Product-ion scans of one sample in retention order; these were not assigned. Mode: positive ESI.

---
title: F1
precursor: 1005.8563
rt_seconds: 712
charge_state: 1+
masses: [705.5888,1005.8541]
heights: [87,100]

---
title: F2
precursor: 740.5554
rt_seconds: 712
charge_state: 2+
masses: [57.0337,57.0700,69.0697,71.0855,81.0697,83.0855,85.1011,86.0963,95.0853,97.1011,146.9815,184.0729,313.2728,535.5075,557.4930,599.5045,681.4793,740.5505]
heights: [20,56,14,40,8,13,36,51,9,13,100,20,17,41,19,16,61,9]

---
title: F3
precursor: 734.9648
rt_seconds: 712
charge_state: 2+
masses: [86.0963,124.9995,126.0549,184.0731,185.0767,186.0766,264.2679]
heights: [8,4,3,100,6,3,9]

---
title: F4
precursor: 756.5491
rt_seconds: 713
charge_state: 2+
masses: [57.0701,67.0541,71.0854,81.0698,83.0854,85.1009,86.0963,95.0854,109.1011,146.9815,184.0731,314.0842,327.2885,551.5018,573.4828,573.5321,613.5142,697.4819]
heights: [9,4,9,8,7,7,38,12,5,100,29,7,6,15,19,7,5,7]

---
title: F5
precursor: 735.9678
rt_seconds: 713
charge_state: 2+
masses: [86.0962,124.9996,126.0549,138.0546,144.0651,184.0731,185.0766,186.0765,264.2681,266.2748]
heights: [7,4,5,4,4,100,14,4,5,7]

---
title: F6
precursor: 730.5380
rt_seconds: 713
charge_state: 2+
masses: [55.0543,57.0700,67.0542,69.0698,81.0698,83.0854,95.0854,97.1011,109.1009,111.1167,121.1011,123.1166,135.1165,184.0731,251.2368,265.2523,266.2743,589.5175]
heights: [7,7,13,24,25,17,29,18,15,6,13,6,16,38,9,8,7,100]

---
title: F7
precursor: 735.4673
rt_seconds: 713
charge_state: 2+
masses: [86.0962,126.0547,144.0652,184.0730,185.0766,186.0761,264.2678,265.2719]
heights: [7,4,3,100,15,4,8,3]

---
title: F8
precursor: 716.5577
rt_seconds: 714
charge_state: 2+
masses: [86.0963,184.0731]
heights: [7,100]

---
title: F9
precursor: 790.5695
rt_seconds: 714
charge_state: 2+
masses: [57.0701,67.0542,71.0853,81.0696,86.0963,95.0853,109.1011,120.9661,124.9996,184.0730,605.5485,647.4985,649.5127]
heights: [4,4,3,4,9,5,4,5,4,100,17,4,3]

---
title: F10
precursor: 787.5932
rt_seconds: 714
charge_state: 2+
masses: [86.0963,124.9993,184.0731,185.0767,186.0776,211.0079]
heights: [9,4,100,30,20,5]

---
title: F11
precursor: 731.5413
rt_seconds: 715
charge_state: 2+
masses: [86.0962,184.0731]
heights: [7,100]

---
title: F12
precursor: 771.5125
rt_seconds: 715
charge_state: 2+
masses: [67.0542,69.0334,79.0540,81.0697,93.0698,95.0851,97.0646,120.9658,121.1008,145.9971,164.0079,176.9918,184.0732,279.2661,487.2172,488.2245,630.4910,728.4686]
heights: [13,12,12,15,14,19,12,100,13,14,62,15,26,13,13,20,52,46]

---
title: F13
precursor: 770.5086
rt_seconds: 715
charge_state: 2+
masses: [67.0543,69.0334,69.0698,79.0540,81.0696,93.0697,95.0853,97.1011,120.9659,121.1009,145.9971,164.0080,176.9921,184.0732,279.2675,487.2225,629.4890,727.4641]
heights: [15,11,14,17,13,14,20,10,100,11,18,71,11,13,24,26,57,49]

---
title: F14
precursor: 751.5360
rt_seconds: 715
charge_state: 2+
masses: [55.0543,67.0542,69.0697,79.0541,81.0698,91.0542,93.0698,95.0854,105.0696,107.0855,119.0853,121.1011,268.2894,366.2671,385.2720,386.2769,387.2788,388.2846]
heights: [24,74,30,63,55,60,74,53,33,34,28,30,30,46,62,100,58,38]

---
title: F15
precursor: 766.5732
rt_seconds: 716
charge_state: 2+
masses: [57.0700,67.0542,69.0698,71.0854,79.0539,81.0697,83.0853,86.0963,91.0540,93.0697,95.0854,105.0699,109.1010,119.0854,184.0731,339.2888,341.3042,625.5182]
heights: [11,10,7,8,7,13,7,10,12,8,18,8,9,8,100,14,24,37]

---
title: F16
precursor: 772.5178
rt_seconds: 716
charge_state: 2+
masses: [86.0962,184.0731]
heights: [8,100]

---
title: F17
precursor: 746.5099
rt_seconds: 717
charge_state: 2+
masses: [86.0962,120.9659,124.9993,164.0081,184.0731,605.4843]
heights: [8,7,3,6,100,3]

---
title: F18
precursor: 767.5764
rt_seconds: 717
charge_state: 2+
masses: [57.0700,67.0541,71.0855,81.0698,85.1010,86.0962,91.0542,95.0852,97.1010,107.0856,109.1009,119.0855,124.9997,184.0730,185.0767,341.3039,342.3065,626.5208]
heights: [7,7,6,6,4,8,5,7,4,4,4,4,4,100,12,8,4,19]

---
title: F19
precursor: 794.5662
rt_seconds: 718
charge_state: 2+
masses: [57.0699,67.0542,69.0699,71.0854,81.0696,83.0853,85.1010,86.0962,95.0853,97.1010,109.1008,146.9815,184.0730,185.0768,589.5179,606.5512,611.4979,735.4885]
heights: [9,8,11,9,12,12,7,29,20,12,12,83,100,12,13,39,35,8]

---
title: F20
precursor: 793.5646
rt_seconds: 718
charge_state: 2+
masses: [57.0700,67.0542,69.0699,71.0854,81.0697,83.0854,85.1009,86.0961,95.0853,97.1012,109.1010,121.1006,184.0731,185.0761,605.5489]
heights: [7,6,6,7,7,6,4,8,11,5,6,3,100,7,32]

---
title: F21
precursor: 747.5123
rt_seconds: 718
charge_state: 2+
masses: [67.0542,69.0699,81.0697,83.0854,86.0963,93.0699,95.0853,97.0646,120.9659,145.9975,164.0080,176.9921,184.0732,185.0768,279.2680,464.2258,606.4904,704.4703]
heights: [5,4,6,4,9,4,6,4,38,4,27,4,100,13,5,5,15,14]

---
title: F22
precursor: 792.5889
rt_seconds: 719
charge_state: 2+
masses: [86.0963,124.9995,184.0731,651.5320]
heights: [9,4,100,3]

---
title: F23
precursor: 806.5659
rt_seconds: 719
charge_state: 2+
masses: [57.0701,71.0727,71.0854,79.0540,81.0697,83.0853,86.0963,95.0856,107.0856,109.1012,121.1011,123.1167,146.9815,184.0729,601.5213,623.4995,747.4875,806.5624]
heights: [4,4,5,4,9,5,39,11,4,4,5,4,100,40,17,74,9,3]

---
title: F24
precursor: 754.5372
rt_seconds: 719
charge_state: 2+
masses: [57.0700,67.0542,71.0854,81.0698,85.1011,91.0539,95.0854,97.1009,104.1068,105.0695,109.1011,119.0851,132.1017,133.1006,146.9814,184.0732,327.2885,613.5164]
heights: [38,27,31,32,22,19,36,17,79,18,23,21,25,17,19,18,100,68]

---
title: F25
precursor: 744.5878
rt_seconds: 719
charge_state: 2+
masses: [86.0963,124.9997,184.0732]
heights: [7,4,100]

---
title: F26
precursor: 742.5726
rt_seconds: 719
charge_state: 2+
masses: [81.0698,86.0963,95.0853,124.9997,184.0731,601.5181]
heights: [3,9,4,3,100,10]

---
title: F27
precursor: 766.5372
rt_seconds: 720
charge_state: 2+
masses: [86.0963,124.9997,184.0732,625.5159]
heights: [9,3,100,4]

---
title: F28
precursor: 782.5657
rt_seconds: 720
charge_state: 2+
masses: [57.0700,69.0698,71.0855,81.0698,83.0856,85.1010,86.0963,95.0853,97.1009,109.1010,146.9815,184.0731,577.5181,599.4997,723.4896,782.5685]
heights: [5,4,6,5,5,3,31,8,3,4,100,40,16,40,7,4]

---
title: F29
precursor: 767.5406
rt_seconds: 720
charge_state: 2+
masses: [86.0963,124.9994,184.0732,185.0770,626.5219]
heights: [9,4,100,12,4]

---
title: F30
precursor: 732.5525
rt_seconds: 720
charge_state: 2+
masses: [86.0963,124.9997,184.0731]
heights: [8,4,100]

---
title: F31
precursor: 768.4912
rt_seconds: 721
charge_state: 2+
masses: [81.0698,86.0962,95.0854,124.9996,167.9795,184.0732,185.0770,627.5336,768.4866]
heights: [3,9,4,3,6,100,3,9,5]

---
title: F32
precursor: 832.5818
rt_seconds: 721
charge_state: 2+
masses: [67.0545,69.0698,71.0728,81.0697,86.0962,93.0696,95.0858,109.1009,121.1009,135.1166,146.9816,184.0732,355.9860,627.5327,649.5145,773.5078]
heights: [4,3,3,5,32,4,6,3,5,3,100,36,4,14,60,8]

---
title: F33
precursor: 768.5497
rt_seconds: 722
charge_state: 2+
masses: [86.0963,124.9996,184.0732,627.5337]
heights: [9,4,100,5]

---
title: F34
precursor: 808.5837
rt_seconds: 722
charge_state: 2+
masses: [86.0963,124.9996,184.0731]
heights: [7,3,100]

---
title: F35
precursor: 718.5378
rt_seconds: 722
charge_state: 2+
masses: [57.0701,67.0542,69.0699,71.0856,81.0698,83.0853,85.1012,86.0963,95.0854,97.1010,109.1010,124.9997,184.0731,577.5179]
heights: [6,4,5,7,6,7,4,8,10,4,6,3,100,36]

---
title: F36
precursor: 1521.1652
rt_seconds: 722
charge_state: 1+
masses: [124.9996,184.0729,185.0763,760.5829]
heights: [6,100,6,3]

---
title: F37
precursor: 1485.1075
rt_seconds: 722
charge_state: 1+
masses: [124.9997,184.0730,185.0765]
heights: [6,100,6]

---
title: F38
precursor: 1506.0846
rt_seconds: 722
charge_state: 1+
masses: [109.1012,124.9996,146.9815,184.0731,185.0767,441.2345,467.2532,577.5175,599.4996,723.4921,782.5648]
heights: [3,6,100,60,3,3,5,39,92,73,88]

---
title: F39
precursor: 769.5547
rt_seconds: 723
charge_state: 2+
masses: [86.0963,124.9997,184.0732,185.0767,628.5375]
heights: [8,4,100,13,4]

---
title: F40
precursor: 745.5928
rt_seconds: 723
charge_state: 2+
masses: [86.0962,124.9998,184.0731,185.0766]
heights: [8,3,100,13]

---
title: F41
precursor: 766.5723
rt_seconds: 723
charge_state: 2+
masses: [86.0963,124.9998,184.0732]
heights: [9,3,100]

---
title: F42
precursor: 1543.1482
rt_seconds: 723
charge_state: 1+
masses: [146.9815,147.9845,184.0732,198.0890,467.2545,577.5178,578.5211,599.4997,600.5030,723.4926,724.4951,782.5652,783.5673]
heights: [100,3,11,8,4,26,16,65,38,48,29,50,36]

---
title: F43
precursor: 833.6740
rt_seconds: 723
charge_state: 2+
masses: [58.0653,74.0964,146.9815]
heights: [4,100,3]

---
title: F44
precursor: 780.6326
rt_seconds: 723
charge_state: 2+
masses: [60.0810,67.0543,73.0284,81.0698,86.0962,95.0853,104.1069,132.1017,178.1076,184.0732,353.3054,504.3441,639.5291,780.6338]
heights: [5,3,4,4,16,7,100,23,5,13,5,4,6,43]

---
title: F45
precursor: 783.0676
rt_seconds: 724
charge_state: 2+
masses: [57.0700,69.0698,71.0853,81.0697,83.0854,85.1010,86.0962,91.9912,95.0853,97.1010,109.1009,146.9815,467.2517,577.5170,599.5007,600.5005,723.4921,724.4948]
heights: [6,4,4,6,6,4,33,4,7,4,4,100,3,16,30,13,8,4]

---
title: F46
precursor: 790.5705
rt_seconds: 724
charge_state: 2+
masses: [57.0700,69.0698,71.0854,81.0698,83.0855,85.1011,86.0963,95.0854,97.1010,109.1010,120.9657,146.9813,164.0078,184.0731,605.5496,607.5063,649.5110,731.4987]
heights: [54,16,48,34,26,37,55,30,19,19,29,70,19,64,100,50,19,51]

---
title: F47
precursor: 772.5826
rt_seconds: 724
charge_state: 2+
masses: [86.0963,124.9996,184.0732]
heights: [8,4,100]

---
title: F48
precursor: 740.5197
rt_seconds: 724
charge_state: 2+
masses: [57.0701,69.0698,71.0854,81.0699,83.0854,85.1010,95.0854,97.1009,109.1010,118.0496,120.9659,145.9975,164.0080,239.2364,441.2366,577.5179,599.4998,697.4769]
heights: [11,9,10,10,8,8,18,5,7,4,100,6,100,4,5,53,60,11]

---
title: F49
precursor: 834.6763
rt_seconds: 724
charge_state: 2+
masses: [74.0963,86.0963,124.9993,184.0731]
heights: [27,10,4,100]

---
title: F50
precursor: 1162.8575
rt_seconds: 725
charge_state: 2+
masses: [198.0889,441.2374,467.2508,577.5177,578.5208,599.4999,600.5035,601.5079,723.4917,724.4951,782.5651,783.5688,784.5664]
heights: [4,3,5,42,13,98,33,3,79,27,100,42,5]

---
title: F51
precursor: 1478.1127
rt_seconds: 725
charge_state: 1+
masses: [124.9997,184.0731,760.5834]
heights: [6,100,5]

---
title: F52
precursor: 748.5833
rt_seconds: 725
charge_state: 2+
masses: [86.0963,120.9659,124.9996,184.0731,385.2725]
heights: [8,4,3,100,5]

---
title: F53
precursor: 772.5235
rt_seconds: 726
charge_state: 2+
masses: [67.0542,81.0699,86.0963,95.0854,120.9659,124.9995,164.0080,184.0731,463.2194,631.5042,729.4836]
heights: [3,3,10,3,18,3,14,100,4,7,7]

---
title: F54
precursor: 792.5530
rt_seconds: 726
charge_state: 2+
masses: [81.0697,86.0962,95.0854,124.9995,184.0730,651.5325]
heights: [3,9,4,4,100,7]

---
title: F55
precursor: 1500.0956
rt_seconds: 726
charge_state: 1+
masses: [109.1007,121.1013,123.1170,146.9815,184.0730,361.2724,390.2790,417.1966,467.2492,577.5214,584.2878,599.4985,599.5942,723.4926,782.5649]
heights: [4,4,3,100,15,6,3,3,7,37,3,96,5,77,82]

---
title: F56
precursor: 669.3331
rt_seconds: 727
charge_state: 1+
masses: [57.0701,67.0102,73.9626,75.0725,81.0697,83.0856,91.9912,95.0855,97.1008,102.9800,109.1004,269.7222,340.0040,370.9856]
heights: [57,28,32,29,77,37,53,100,75,33,85,36,50,38]

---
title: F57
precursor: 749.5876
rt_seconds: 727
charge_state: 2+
masses: [86.0963,184.0731,185.0768]
heights: [7,100,16]

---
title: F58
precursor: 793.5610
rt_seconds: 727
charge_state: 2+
masses: [57.0700,67.0542,69.0697,71.0854,81.0698,83.0854,85.1011,86.0961,95.0854,97.1012,109.1008,121.1010,123.1166,124.9996,184.0731,185.0767,605.5482,652.5379]
heights: [5,6,6,7,8,5,3,9,10,5,5,3,3,4,100,14,28,6]

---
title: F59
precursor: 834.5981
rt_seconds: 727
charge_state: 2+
masses: [58.0653,74.0963,75.0996,86.0963,124.9994,184.0731]
heights: [3,53,5,9,3,100]

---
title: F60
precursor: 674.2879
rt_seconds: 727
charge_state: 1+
masses: [91.9913,144.1370,169.1100,311.2573,425.1183]
heights: [54,40,39,100,44]

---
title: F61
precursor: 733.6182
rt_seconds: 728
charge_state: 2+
masses: [86.0962,124.9996,184.0731]
heights: [7,4,100]

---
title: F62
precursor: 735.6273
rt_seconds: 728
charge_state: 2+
masses: [86.0962,124.9998,184.0731,185.0766]
heights: [8,3,100,10]

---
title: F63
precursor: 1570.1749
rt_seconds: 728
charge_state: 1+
masses: [124.9996,184.0731,760.5813,810.6013]
heights: [4,100,3,4]

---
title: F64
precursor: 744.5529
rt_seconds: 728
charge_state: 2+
masses: [55.0544,57.0701,67.0542,69.0699,81.0698,83.0855,86.0963,95.0854,97.1011,109.1011,121.1009,124.9997,135.1167,184.0732,265.2517,308.2934,603.5333]
heights: [4,3,7,10,9,9,8,13,6,8,6,3,5,100,7,5,39]

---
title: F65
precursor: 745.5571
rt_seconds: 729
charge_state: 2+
masses: [55.0544,67.0542,69.0698,81.0698,83.0854,86.0964,95.0854,96.0887,97.1010,109.1010,111.1166,121.1010,135.1165,184.0731,185.0764,265.2519,603.5303,604.5368]
heights: [4,7,10,10,10,9,13,3,9,7,4,7,5,100,13,5,3,50]

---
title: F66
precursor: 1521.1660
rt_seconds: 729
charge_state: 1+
masses: [124.9997,184.0731,185.0766,760.5839]
heights: [6,100,6,3]

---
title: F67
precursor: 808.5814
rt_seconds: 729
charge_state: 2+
masses: [67.0543,69.0697,71.0728,81.0697,83.0855,86.0962,95.0853,97.1009,109.1008,121.1010,135.1165,146.9815,184.0732,467.2507,603.5338,625.5148,749.5095]
heights: [6,6,5,5,6,38,8,5,5,5,4,100,38,5,18,40,9]

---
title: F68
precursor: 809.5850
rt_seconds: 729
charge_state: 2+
masses: [60.0557,67.0542,69.0699,81.0698,83.0854,86.0963,87.0995,95.0852,97.1010,109.1007,146.9815,147.9851,184.0731,604.5376,625.5128,626.5184,750.5074,809.5841]
heights: [3,4,7,5,5,35,4,6,4,5,100,5,28,13,5,37,8,5]

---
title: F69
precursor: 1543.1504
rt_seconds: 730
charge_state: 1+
masses: [146.9815,184.0730,198.0887,467.2576,577.5176,578.5231,599.4999,600.5025,723.4917,724.4973,782.5651,783.5678,1023.2881,1089.0737]
heights: [100,23,8,4,26,14,58,39,48,28,42,40,3,4]

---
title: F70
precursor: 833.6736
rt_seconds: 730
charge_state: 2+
masses: [58.0652,74.0963,86.0962,146.9815,184.0726,628.5348,649.5186,650.5182]
heights: [5,100,14,37,9,4,4,25]

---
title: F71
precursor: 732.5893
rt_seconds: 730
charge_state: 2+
masses: [86.0963,124.9997,184.0732]
heights: [8,3,100]

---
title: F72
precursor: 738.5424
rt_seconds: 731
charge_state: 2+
masses: [67.0542,69.0699,79.0541,81.0697,91.0542,93.0698,95.0854,105.0699,109.1012,118.0496,119.0855,121.1013,129.0543,133.1010,203.1790,280.2991,361.2725,378.2758]
heights: [47,31,44,51,42,49,52,27,25,82,49,23,29,26,19,50,100,59]

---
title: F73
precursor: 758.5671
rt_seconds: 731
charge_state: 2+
masses: [86.0962,184.0732]
heights: [8,100]

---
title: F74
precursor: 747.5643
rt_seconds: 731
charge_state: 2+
masses: [55.0544,67.0542,69.0698,81.0697,83.0853,93.0697,95.0854,97.1011,109.1010,111.1166,121.1010,135.1169,184.0732,185.0762,265.2522,266.2567,604.5366,606.5451]
heights: [13,26,33,33,29,10,36,20,18,11,21,14,77,9,16,11,100,49]

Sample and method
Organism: Homo sapiens
Acquired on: Thermo Q Exactive Orbitrap
This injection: strain: A549; method: reversed phase C18, positive mode; time: 24 hours; material: lung cancer cells; treatment: 13C3 serine tracer; genotype: wild type
Study: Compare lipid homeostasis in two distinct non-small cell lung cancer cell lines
